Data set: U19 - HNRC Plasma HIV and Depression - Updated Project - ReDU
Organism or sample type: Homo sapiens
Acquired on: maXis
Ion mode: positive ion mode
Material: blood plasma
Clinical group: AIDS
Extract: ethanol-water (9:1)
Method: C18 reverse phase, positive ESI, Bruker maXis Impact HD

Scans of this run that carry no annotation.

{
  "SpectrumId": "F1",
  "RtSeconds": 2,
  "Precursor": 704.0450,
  "peaks": {"644.0095": 100,"645.0142": 21,"602.0238": 8,"622.0312": 6}
}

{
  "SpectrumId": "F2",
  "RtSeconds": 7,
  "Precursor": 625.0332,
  "peaks": {"622.0287": 100,"623.0320": 19,"540.0062": 12,"477.9892": 5,"558.0168": 3,"393.9708": 3,"475.9947": 3,"455.9879": 2,"413.9771": 2,"415.9728": 2,"541.0095": 2,"331.9544": 1,"351.9622": 1}
}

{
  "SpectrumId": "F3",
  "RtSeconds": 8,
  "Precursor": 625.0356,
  "peaks": {"622.0293": 100,"623.0327": 19,"540.0067": 15,"558.0173": 5,"477.9905": 5,"475.9940": 4,"393.9712": 3,"455.9863": 3,"415.9739": 2,"413.9770": 2,"331.9547": 2,"541.0114": 2,"288.9233": 2,"351.9598": 1}
}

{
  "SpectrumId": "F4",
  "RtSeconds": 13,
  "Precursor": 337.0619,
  "peaks": {"337.0612": 100,"279.0564": 71,"204.0243": 70,"132.0041": 49,"146.0184": 36,"178.0089": 29,"203.0772": 27,"175.0452": 23,"233.0503": 20,"221.0182": 14,"138.0522": 14,"217.0561": 13,"247.0655": 11,"189.0606": 11,"261.0450": 10,"221.0531": 9,"235.0668": 9,"280.0597": 7}
}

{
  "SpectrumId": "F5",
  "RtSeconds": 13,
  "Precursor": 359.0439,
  "peaks": {"269.0484": 100,"359.0441": 52,"199.9914": 51,"301.0387": 50,"132.0021": 30,"146.0186": 23,"257.0493": 23,"204.0244": 20,"315.0509": 13,"255.0309": 13,"270.0498": 13,"178.0595": 10,"339.0373": 10,"226.0064": 9,"160.0378": 8,"178.0099": 8,"287.0612": 8,"214.0049": 7}
}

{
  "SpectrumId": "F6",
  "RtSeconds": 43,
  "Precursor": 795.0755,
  "peaks": {"644.0126": 100,"645.0175": 18,"174.0524": 12,"646.0157": 6,"175.0560": 4,"192.0659": 3}
}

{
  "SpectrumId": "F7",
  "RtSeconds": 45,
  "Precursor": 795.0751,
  "peaks": {"644.0105": 100,"645.0146": 16,"174.0525": 12,"175.0589": 4,"477.9938": 3,"644.9581": 3,"705.9882": 2,"171.0618": 2,"602.0249": 2,"644.8759": 2}
}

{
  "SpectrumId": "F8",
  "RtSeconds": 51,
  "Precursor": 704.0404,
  "peaks": {"644.0120": 100,"645.0171": 11,"602.0220": 10,"562.0079": 5,"622.0225": 5}
}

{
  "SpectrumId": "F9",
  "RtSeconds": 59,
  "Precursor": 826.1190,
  "peaks": {"622.0285": 100,"188.0705": 33,"205.0976": 21,"623.0266": 14,"189.0741": 5,"146.0604": 3,"159.0863": 2,"206.0968": 2,"624.0364": 2,"644.0154": 2,"622.9595": 2,"144.0786": 1,"132.0810": 1,"621.8965": 1}
}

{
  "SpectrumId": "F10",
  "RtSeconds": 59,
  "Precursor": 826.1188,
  "peaks": {"622.0292": 100,"188.0710": 35,"205.0980": 16,"623.0308": 15,"189.0740": 7,"146.0595": 3,"206.0964": 2,"540.0063": 2,"624.0272": 2,"209.0780": 1,"644.0083": 1,"227.0630": 1}
}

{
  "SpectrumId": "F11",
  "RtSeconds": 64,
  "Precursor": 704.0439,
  "peaks": {"644.0107": 100,"602.0286": 16,"645.0193": 13,"622.0251": 6,"84.0817": 5,"86.1005": 4}
}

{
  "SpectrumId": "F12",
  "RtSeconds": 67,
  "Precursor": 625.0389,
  "peaks": {"622.0292": 100,"623.0320": 19,"540.0065": 12,"477.9906": 5,"558.0175": 4,"393.9717": 3,"455.9898": 2,"475.9936": 2,"541.0109": 2,"413.9770": 1,"415.9741": 1,"331.9540": 1}
}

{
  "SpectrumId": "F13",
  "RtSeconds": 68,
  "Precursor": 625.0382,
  "peaks": {"622.0288": 100,"623.0316": 19,"540.0068": 13,"477.9908": 5,"558.0176": 4,"475.9948": 3,"455.9887": 3,"393.9712": 2,"541.0090": 2,"413.9763": 2,"415.9733": 2,"331.9550": 1}
}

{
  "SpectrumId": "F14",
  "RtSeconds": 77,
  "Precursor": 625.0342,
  "peaks": {"622.0290": 100,"623.0317": 21,"540.0065": 12,"477.9897": 5,"558.0157": 4,"393.9702": 3,"455.9877": 2,"475.9941": 2,"413.9775": 2,"541.0082": 2,"415.9720": 2,"331.9525": 1}
}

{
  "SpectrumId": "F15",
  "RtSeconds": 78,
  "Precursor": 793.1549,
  "peaks": {"172.1329": 100,"154.1231": 17,"173.1346": 12,"622.0247": 4,"644.0262": 2,"169.0516": 2,"697.9393": 1}
}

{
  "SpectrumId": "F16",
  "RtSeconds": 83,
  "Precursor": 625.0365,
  "peaks": {"622.0289": 100,"623.0321": 19,"540.0062": 12,"477.9901": 5,"558.0170": 4,"393.9716": 3,"475.9941": 3,"455.9886": 2,"413.9777": 2,"541.0093": 2,"415.9729": 2,"331.9535": 1}
}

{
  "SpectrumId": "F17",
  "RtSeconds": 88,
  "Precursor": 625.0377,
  "peaks": {"622.0288": 100,"623.0311": 20,"540.0066": 11,"477.9907": 5,"558.0161": 4,"393.9718": 3,"475.9947": 3,"455.9871": 2,"415.9726": 2,"541.0081": 2,"413.9771": 2,"331.9543": 1,"351.9608": 1}
}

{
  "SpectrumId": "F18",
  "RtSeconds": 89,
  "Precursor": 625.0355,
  "peaks": {"622.0285": 100,"623.0316": 19,"540.0056": 12,"477.9898": 5,"558.0163": 4,"475.9946": 3,"393.9710": 3,"455.9881": 2,"541.0099": 2,"415.9721": 2,"331.9540": 2,"413.9772": 2,"351.9604": 1}
}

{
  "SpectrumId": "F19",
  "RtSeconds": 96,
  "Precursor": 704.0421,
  "peaks": {"644.0085": 100,"602.0229": 17,"645.0012": 11,"622.0193": 7,"603.0335": 5,"84.0801": 5,"540.0022": 4}
}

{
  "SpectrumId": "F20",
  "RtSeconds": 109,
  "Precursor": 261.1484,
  "peaks": {"110.0710": 100,"136.0879": 33,"209.1032": 30,"175.1183": 25,"192.0782": 21,"181.1088": 18,"166.0604": 16,"95.0612": 15,"207.1236": 13,"148.0852": 11,"164.1194": 9,"116.0691": 9,"86.0983": 9,"215.1012": 6,"176.1226": 6,"83.0622": 6,"209.1394": 6,"122.0725": 6}
}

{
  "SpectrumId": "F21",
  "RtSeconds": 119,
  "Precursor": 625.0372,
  "peaks": {"622.0288": 100,"623.0317": 19,"540.0067": 12,"477.9895": 5,"558.0170": 4,"393.9714": 3,"475.9945": 3,"455.9887": 2,"413.9778": 2,"541.0078": 2,"415.9737": 2,"331.9543": 1,"351.9608": 1}
}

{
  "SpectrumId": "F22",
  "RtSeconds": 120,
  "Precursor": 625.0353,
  "peaks": {"622.0288": 100,"623.0320": 19,"540.0060": 12,"477.9901": 4,"558.0176": 4,"393.9714": 3,"475.9937": 2,"455.9867": 2,"413.9784": 2,"415.9740": 2,"541.0090": 1,"331.9551": 1,"351.9600": 1}
}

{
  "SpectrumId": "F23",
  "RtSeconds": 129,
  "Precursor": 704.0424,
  "peaks": {"644.0112": 100,"645.0122": 17,"602.0212": 14,"84.0799": 5}
}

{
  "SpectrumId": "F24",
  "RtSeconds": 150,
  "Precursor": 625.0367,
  "peaks": {"622.0287": 100,"623.0320": 20,"540.0068": 12,"477.9903": 4,"558.0165": 4,"475.9949": 3,"393.9713": 3,"455.9880": 2,"415.9736": 2,"413.9783": 2,"541.0109": 2,"331.9552": 1,"351.9614": 1}
}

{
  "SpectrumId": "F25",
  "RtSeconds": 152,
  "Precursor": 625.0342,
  "peaks": {"622.0287": 100,"623.0317": 19,"540.0061": 12,"477.9892": 4,"558.0175": 4,"393.9716": 3,"475.9942": 3,"455.9885": 2,"541.0095": 2,"413.9760": 2,"415.9732": 2,"331.9544": 2,"351.9612": 1,"289.9428": 1}
}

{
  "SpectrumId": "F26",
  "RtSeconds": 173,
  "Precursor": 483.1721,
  "peaks": {"307.1404": 100,"308.1449": 18,"292.1114": 11,"277.0931": 9,"483.1738": 8,"197.0813": 7,"275.1174": 6,"290.1339": 5}
}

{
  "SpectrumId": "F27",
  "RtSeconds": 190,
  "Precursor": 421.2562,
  "peaks": {"110.0719": 100,"223.1556": 73,"290.1618": 70,"251.1494": 64,"178.1346": 45,"308.1716": 34,"252.1560": 11,"224.1590": 11,"291.1628": 10,"393.2603": 9,"138.0672": 9,"111.0727": 6,"206.1315": 5,"136.0767": 5,"179.1366": 4,"309.1772": 4,"262.1691": 4,"233.1358": 3}
}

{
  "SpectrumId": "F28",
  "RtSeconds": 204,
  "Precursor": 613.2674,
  "peaks": {"437.2361": 100,"613.2664": 18,"438.2402": 18,"439.2404": 4}
}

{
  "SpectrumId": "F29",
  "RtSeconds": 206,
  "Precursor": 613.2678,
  "peaks": {"437.2354": 100,"613.2669": 17,"438.2408": 13,"439.2406": 4,"203.0868": 3}
}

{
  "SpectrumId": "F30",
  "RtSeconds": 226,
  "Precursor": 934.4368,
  "peaks": {"934.4359": 100,"785.3306": 52,"690.2588": 50,"672.2478": 46,"803.3439": 45,"603.2269": 41,"316.1169": 37,"288.1202": 36,"532.1888": 36,"217.0831": 35,"585.2147": 30,"387.1508": 26,"417.1632": 25,"514.1810": 23,"714.2962": 20,"786.3364": 20,"385.1349": 18,"474.1833": 16}
}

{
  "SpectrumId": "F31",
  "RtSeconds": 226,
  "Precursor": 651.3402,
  "peaks": {"554.2999": 100,"182.0808": 62,"554.8011": 54,"136.0761": 37,"239.1048": 31,"540.3018": 19,"540.8016": 15,"193.0964": 13,"70.0662": 13,"555.3041": 11,"165.0562": 10,"602.8291": 10,"296.1236": 9,"335.1329": 9,"440.1768": 8,"202.0812": 8,"402.2275": 8,"259.1005": 7}
}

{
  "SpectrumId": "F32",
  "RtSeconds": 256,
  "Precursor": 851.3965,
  "peaks": {"344.1835": 100,"187.1441": 59,"215.1396": 53,"471.1844": 49,"585.7679": 48,"585.2634": 43,"457.2665": 35,"682.2770": 26,"212.1039": 21,"813.3149": 20,"345.1865": 18,"429.2686": 15,"785.3896": 14,"104.0549": 14,"458.2687": 14,"86.0971": 13,"814.3234": 11,"343.1451": 11}
}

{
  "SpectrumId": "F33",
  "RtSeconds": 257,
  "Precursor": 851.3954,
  "peaks": {"344.1822": 100,"215.1381": 73,"187.1452": 59,"585.2610": 58,"471.1826": 55,"585.7668": 34,"212.1026": 29,"813.3190": 27,"682.2801": 26,"457.2672": 20,"472.1811": 17,"586.2672": 16,"345.1893": 16,"458.2711": 16,"104.0528": 16,"785.3867": 15,"86.0981": 15,"213.1033": 14}
}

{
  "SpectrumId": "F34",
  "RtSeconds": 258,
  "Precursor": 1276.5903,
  "peaks": {"344.1812": 100,"1169.5306": 50,"471.1823": 34,"1170.5234": 31,"215.1383": 30,"345.1866": 27,"1276.5929": 26,"1048.9587": 24,"457.2648": 19,"1049.4489": 18,"1048.4678": 16,"187.1456": 15,"1047.9546": 15,"441.2493": 10,"346.1919": 10,"269.1228": 9,"1049.9576": 9,"785.3962": 8}
}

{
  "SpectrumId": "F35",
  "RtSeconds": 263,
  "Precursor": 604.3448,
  "peaks": {"169.1331": 100,"197.1283": 62,"482.2563": 61,"199.1826": 55,"86.0969": 22,"482.7596": 19,"310.2140": 18,"243.1340": 17,"120.0821": 16,"255.1353": 15,"372.1900": 15,"459.2240": 15,"70.0668": 14,"225.1201": 14,"449.2401": 12,"227.1767": 12,"170.1367": 11,"213.1618": 10}
}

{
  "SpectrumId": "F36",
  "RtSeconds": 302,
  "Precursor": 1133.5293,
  "peaks": {"1009.4729": 100,"1008.9709": 64,"1133.5320": 53,"1009.9749": 46,"302.1496": 39,"449.2197": 31,"155.0838": 29,"221.1291": 28,"708.3131": 21,"1010.4699": 20,"536.2518": 19,"249.1211": 16,"766.3581": 16,"537.2441": 12,"303.1499": 12,"550.2684": 12,"492.2387": 12,"274.1553": 12}
}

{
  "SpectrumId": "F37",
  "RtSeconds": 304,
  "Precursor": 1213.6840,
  "peaks": {"1213.6775": 100,"395.2365": 12,"439.2552": 11,"819.4575": 10,"623.3394": 9,"310.2104": 9,"510.2551": 7,"591.3546": 6,"691.0000": 5,"644.0095": 5}
}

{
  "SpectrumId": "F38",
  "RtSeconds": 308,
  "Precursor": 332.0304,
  "peaks": {"184.0761": 100,"260.0082": 59,"248.0101": 55,"240.0036": 44,"219.0455": 44,"218.0364": 37,"183.0693": 34,"214.0482": 33,"253.0717": 26,"238.0447": 22,"252.0612": 21,"262.0092": 21,"204.0217": 19,"266.0185": 18,"250.0111": 15,"217.0324": 14,"225.0442": 14,"205.0341": 13}
}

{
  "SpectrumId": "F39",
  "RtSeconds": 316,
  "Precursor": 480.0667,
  "peaks": {"304.0352": 100,"306.0325": 33,"305.0382": 16,"307.0362": 3}
}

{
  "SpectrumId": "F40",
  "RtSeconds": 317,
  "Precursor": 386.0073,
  "peaks": {"288.0406": 100,"290.0374": 43,"286.0239": 28,"289.0399": 26,"252.0634": 15,"260.0085": 14,"218.0376": 13,"287.0310": 12,"253.0709": 11,"183.0673": 11,"262.0071": 7,"184.0765": 7,"185.0647": 7,"220.0314": 7,"225.0431": 7,"268.0311": 7,"248.0245": 7,"217.0302": 6}
}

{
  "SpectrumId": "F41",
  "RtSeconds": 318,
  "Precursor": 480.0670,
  "peaks": {"304.0352": 100,"306.0322": 32,"305.0381": 15,"307.0351": 3}
}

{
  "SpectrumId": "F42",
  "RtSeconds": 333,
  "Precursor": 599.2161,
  "peaks": {"355.1071": 100,"337.0963": 51,"319.0858": 31,"599.2169": 27,"356.1113": 17,"338.1000": 9,"245.0345": 4,"227.0231": 4,"320.0875": 4,"357.1129": 3,"209.0125": 3,"221.0718": 2,"203.0604": 2,"191.0013": 2,"185.0470": 2,"167.0387": 1,"596.2949": 1,"339.1029": 1}
}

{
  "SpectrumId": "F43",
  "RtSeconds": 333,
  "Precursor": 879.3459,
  "peaks": {"599.2163": 100,"600.2192": 33,"355.1073": 27,"337.0967": 11,"601.2219": 7,"319.0863": 6,"356.1114": 4,"325.1033": 2,"338.1008": 2,"603.2101": 1,"602.2249": 1}
}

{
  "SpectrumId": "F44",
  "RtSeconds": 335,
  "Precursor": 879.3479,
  "peaks": {"599.2170": 100,"600.2204": 35,"355.1081": 31,"337.0967": 17,"601.2216": 9,"319.0848": 7,"356.1112": 5,"325.1032": 3,"338.0968": 2,"603.2074": 1,"602.2317": 1,"357.1081": 1,"597.2956": 1}
}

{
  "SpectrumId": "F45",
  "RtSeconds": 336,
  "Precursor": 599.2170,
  "peaks": {"355.1068": 100,"337.0964": 44,"319.0847": 27,"599.2160": 26,"356.1106": 18,"245.0361": 7,"338.0980": 6,"227.0239": 5,"320.0898": 5,"596.2895": 5,"191.0037": 4,"203.0594": 4,"357.1153": 3,"209.0130": 2,"167.0398": 2,"597.2992": 2,"579.2938": 2,"185.0474": 2}
}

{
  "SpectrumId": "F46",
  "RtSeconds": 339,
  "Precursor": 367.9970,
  "peaks": {"288.0396": 100,"290.0401": 27,"289.0421": 12,"287.0344": 10,"286.0228": 8,"218.0345": 3,"260.0113": 2,"204.9283": 2,"291.0395": 2,"147.0814": 2}
}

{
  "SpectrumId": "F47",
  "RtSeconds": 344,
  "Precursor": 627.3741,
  "peaks": {"624.0345": 100,"415.3207": 88,"416.3273": 32,"397.3105": 22,"625.0336": 19,"542.0099": 14,"201.1638": 9,"257.2272": 8,"305.2070": 8,"398.3137": 7,"163.1509": 7,"215.1798": 6,"229.1936": 6,"477.9992": 6,"135.1171": 6,"147.1158": 5,"279.1958": 5,"560.0194": 5}
}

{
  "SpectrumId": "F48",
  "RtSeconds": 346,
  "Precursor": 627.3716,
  "peaks": {"624.0331": 100,"415.3217": 38,"625.0376": 15,"542.0096": 11,"416.3318": 8,"397.3137": 7,"623.0271": 7,"479.9982": 6,"560.0229": 5,"135.1159": 4,"229.1936": 3,"477.9957": 3,"457.9871": 3,"217.1955": 3,"458.0231": 3,"543.0215": 3,"319.2343": 3,"243.2117": 3}
}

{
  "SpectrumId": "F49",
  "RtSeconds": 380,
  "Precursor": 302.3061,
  "peaks": {"302.3078": 100,"284.2940": 16,"106.0869": 10,"157.1020": 9,"88.0788": 9,"171.1182": 7,"131.0014": 6,"229.9163": 6,"102.0897": 5,"128.0618": 5,"143.9496": 5,"79.0559": 4,"285.2992": 4,"258.2823": 4}
}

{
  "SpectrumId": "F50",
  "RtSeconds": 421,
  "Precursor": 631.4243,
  "peaks": {"335.1904": 100,"353.1996": 73,"317.1806": 32,"336.1945": 19,"354.2015": 18,"318.1840": 10,"595.3993": 4,"371.2124": 3,"327.2879": 3,"337.1982": 3,"188.0894": 2,"355.2126": 2,"596.4048": 2,"220.0372": 2,"387.2154": 2,"319.2303": 2,"545.3489": 2,"339.1910": 1}
}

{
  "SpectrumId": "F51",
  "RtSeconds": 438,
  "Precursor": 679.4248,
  "peaks": {"341.1785": 100,"359.1902": 80,"361.2032": 21,"360.1916": 20,"377.2014": 20,"342.1823": 18,"379.2161": 10,"362.2017": 7,"622.0222": 6,"639.2803": 5,"343.1870": 5,"365.2111": 4,"378.2042": 4,"391.0274": 4,"80.9479": 4,"321.2350": 3,"369.2446": 3}
}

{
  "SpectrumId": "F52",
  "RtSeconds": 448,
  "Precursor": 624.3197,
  "peaks": {"622.0286": 100,"540.0060": 12,"477.9893": 4,"558.0167": 4,"393.9713": 3,"455.9882": 2,"475.9932": 2,"283.0200": 2,"413.9776": 2,"415.9734": 2,"341.3053": 2,"541.0099": 2,"443.2536": 1,"331.9550": 1,"624.3218": 1}
}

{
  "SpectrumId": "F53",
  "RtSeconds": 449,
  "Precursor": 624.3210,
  "peaks": {"622.0292": 100,"540.0066": 12,"477.9898": 5,"558.0166": 4,"393.9708": 3,"475.9947": 3,"455.9876": 3,"413.9784": 2,"415.9730": 2,"541.0083": 2,"331.9551": 1,"351.9605": 1,"283.0200": 1,"341.3047": 1,"443.2538": 1}
}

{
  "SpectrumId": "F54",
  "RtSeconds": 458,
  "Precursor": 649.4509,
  "peaks": {"649.4499": 100,"649.3668": 3}
}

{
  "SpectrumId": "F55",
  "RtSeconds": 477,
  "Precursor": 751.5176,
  "peaks": {"751.5192": 100,"491.3708": 6}
}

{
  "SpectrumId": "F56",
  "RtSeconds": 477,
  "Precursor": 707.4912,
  "peaks": {"707.4927": 100}
}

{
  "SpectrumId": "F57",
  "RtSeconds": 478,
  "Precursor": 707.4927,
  "peaks": {"707.4933": 100,"644.0106": 3}
}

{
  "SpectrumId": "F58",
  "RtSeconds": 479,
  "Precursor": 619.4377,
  "peaks": {"540.0060": 100,"477.9890": 37,"619.4401": 37,"558.0181": 31,"393.9721": 21,"475.9935": 20,"455.9882": 18,"413.9775": 13,"415.9717": 12,"331.9545": 9,"351.9586": 8,"541.0133": 7,"289.9429": 6,"457.9815": 5,"373.9627": 4,"269.9377": 4,"291.9399": 4,"329.9581": 4}
}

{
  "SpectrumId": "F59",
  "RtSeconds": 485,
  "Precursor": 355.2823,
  "peaks": {"355.2818": 100,"317.1774": 18,"113.0772": 7,"335.1927": 7,"97.0466": 4,"353.1539": 3,"75.0245": 3}
}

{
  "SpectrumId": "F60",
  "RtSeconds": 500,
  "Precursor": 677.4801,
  "peaks": {"677.4795": 100,"353.2663": 12,"351.2285": 7,"374.2229": 4,"367.1928": 4,"373.2131": 3,"369.2272": 3,"331.2261": 3}
}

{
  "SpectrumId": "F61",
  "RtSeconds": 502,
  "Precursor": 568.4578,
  "peaks": {"368.3533": 100,"311.2955": 45,"568.4576": 33,"369.3558": 27,"123.1169": 14,"312.2994": 14,"102.0935": 10,"394.3663": 8,"370.3576": 6,"133.0839": 6,"89.0639": 5,"395.3737": 3}
}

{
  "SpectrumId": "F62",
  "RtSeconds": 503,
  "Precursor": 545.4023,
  "peaks": {"545.4031": 100,"511.3309": 2,"373.2097": 1,"80.9481": 1,"82.9452": 1,"119.0901": 1,"211.0973": 1}
}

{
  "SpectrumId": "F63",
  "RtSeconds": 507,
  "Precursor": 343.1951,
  "peaks": {"343.1955": 100,"165.0520": 7,"153.0236": 6,"341.2566": 5,"110.9752": 5,"123.0129": 5,"211.0648": 4}
}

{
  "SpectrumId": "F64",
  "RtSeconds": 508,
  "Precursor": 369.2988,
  "peaks": {"369.2975": 100,"80.9488": 7,"189.0088": 5}
}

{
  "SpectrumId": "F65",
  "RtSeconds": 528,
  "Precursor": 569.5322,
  "peaks": {"569.5333": 100,"513.2964": 14,"551.5262": 11,"552.5178": 9,"113.0790": 7,"317.2513": 6,"535.3339": 6,"331.3055": 6,"315.1863": 5,"567.3896": 4,"553.5219": 4,"295.2772": 4,"533.3214": 4,"515.2955": 4,"209.0792": 4,"313.2987": 4,"135.0839": 3,"511.3403": 3}
}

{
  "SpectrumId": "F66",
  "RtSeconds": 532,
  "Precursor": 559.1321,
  "peaks": {"559.1312": 100,"357.0666": 10,"225.0617": 5,"301.0584": 4,"223.0650": 4,"287.0030": 3,"286.0092": 3,"299.0638": 3,"281.1733": 3,"281.0507": 3,"358.0676": 3,"283.0465": 2,"355.0779": 2,"73.0501": 2,"300.0630": 2,"224.0659": 2,"91.0615": 2,"285.0089": 2}
}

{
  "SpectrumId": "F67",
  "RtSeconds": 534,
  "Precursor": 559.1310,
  "peaks": {"559.1294": 100,"339.2542": 8,"557.3748": 6,"357.0650": 5,"355.0675": 5,"225.0554": 5,"281.1763": 5,"301.0528": 4,"543.3120": 4,"287.0063": 4,"197.0800": 4,"224.0631": 3}
}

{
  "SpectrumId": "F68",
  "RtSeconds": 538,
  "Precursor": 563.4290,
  "peaks": {"339.2521": 100,"563.4285": 38,"340.2570": 25,"561.4046": 21,"247.1664": 19,"561.1313": 16,"128.1043": 10,"561.3669": 7,"341.2707": 6,"235.1319": 5,"80.9482": 5,"184.8893": 4}
}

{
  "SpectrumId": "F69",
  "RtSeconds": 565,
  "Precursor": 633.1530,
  "peaks": {"633.1498": 100,"357.0693": 9,"355.0718": 7,"223.0651": 4,"356.0713": 4,"358.0687": 4,"299.0653": 3,"225.0581": 3,"301.0628": 3,"373.0971": 2,"285.0138": 2,"374.0858": 2,"300.0634": 2,"287.0099": 2,"286.0094": 2,"224.0653": 2,"631.4789": 2,"361.0263": 2}
}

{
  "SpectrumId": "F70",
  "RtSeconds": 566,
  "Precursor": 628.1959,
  "peaks": {"355.0701": 100,"223.0638": 43,"299.0621": 36,"356.0707": 34,"285.0109": 30,"359.0295": 24,"357.0670": 20,"225.0438": 18,"281.0507": 16,"224.0646": 13,"371.1014": 11,"266.9989": 11,"286.0110": 10,"360.0328": 10,"300.0626": 9,"429.0874": 9,"73.0490": 9,"373.0911": 8}
}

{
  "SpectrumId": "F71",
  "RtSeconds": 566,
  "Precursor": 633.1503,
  "peaks": {"633.1493": 100,"357.0674": 12,"223.0648": 8,"355.0710": 6,"356.0707": 6,"285.0122": 5,"299.0596": 4,"287.0096": 4,"225.0473": 4,"358.0684": 3,"301.0616": 3,"224.0647": 3,"286.0130": 2,"227.0403": 2,"373.1003": 2,"300.0661": 2,"343.0186": 2,"266.9951": 2}
}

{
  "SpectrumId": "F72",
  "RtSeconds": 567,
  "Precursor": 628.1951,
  "peaks": {"355.0715": 100,"299.0621": 47,"223.0647": 46,"356.0715": 32,"285.0103": 22,"359.0304": 21,"371.1025": 20,"225.0438": 18,"357.0687": 16,"281.0512": 14,"73.0481": 12,"372.1020": 11,"267.0008": 11,"224.0642": 11,"429.0891": 9,"286.0152": 8,"341.0175": 7,"300.0628": 7}
}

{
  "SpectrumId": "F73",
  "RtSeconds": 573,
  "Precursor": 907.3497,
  "peaks": {"907.3502": 100,"886.3730": 1,"515.1959": 1,"119.0875": 1}
}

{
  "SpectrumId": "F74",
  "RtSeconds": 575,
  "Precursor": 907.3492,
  "peaks": {"907.3503": 100,"887.3811": 1,"515.1987": 1,"119.0871": 1,"886.3809": 1}
}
